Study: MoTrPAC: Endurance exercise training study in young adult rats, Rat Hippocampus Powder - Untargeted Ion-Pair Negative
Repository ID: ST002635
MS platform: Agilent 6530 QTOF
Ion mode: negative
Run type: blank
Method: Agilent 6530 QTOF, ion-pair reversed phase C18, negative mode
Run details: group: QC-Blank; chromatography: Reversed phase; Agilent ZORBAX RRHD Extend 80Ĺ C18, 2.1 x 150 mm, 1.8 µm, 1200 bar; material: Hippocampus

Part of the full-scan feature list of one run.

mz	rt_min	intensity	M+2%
556.970	5.63	8.7e2	-
525.900	5.63	8.5e2	-
505.000	5.63	7.5e2	-
367.913	5.64	1.4e3	-
680.890	5.64	9.6e2	-
817.843	5.64	6.8e2	-
704.909	5.68	9.8e2	-
451.948	5.68	8.5e2	-
514.955	5.68	7.6e2	-
117.929	5.69	8.6e2	-
464.920	5.71	1.5e3	-
546.924	5.71	8.6e2	-
483.889	5.71	8.4e2	-
249.978	5.73	1.0e3	-
189.957	5.73	7.3e2	-
211.959	5.74	1.2e3	-
722.884	5.74	7.5e2	-
489.909	5.76	6.8e2	-
171.944	5.79	8.7e2	-
588.913	5.81	7.0e2	-
541.072	5.84	1.3e3	-
655.906	5.84	7.6e2	-
160.939	5.84	7.5e2	-
454.063	5.86	1.4e3	-
380.919	5.86	6.8e2	-
451.843	5.88	1.2e3	-
553.873	5.88	1.0e3	-
966.000	5.88	8.0e2	-
362.291	5.91	1.7e3	-
249.865	5.91	7.0e2	-
147.899	5.94	1.0e3	-
161.943	5.96	1.4e3	-
137.899	5.96	1.1e3	-
940.001	5.96	9.8e2	-
61.989	5.96	9.0e2	-
119.035	5.96	7.2e2	-
332.281	5.98	1.8e3	-
136.892	5.98	1.4e3	-
121.927	5.98	1.3e3	-
468.078	5.98	1.2e3	-
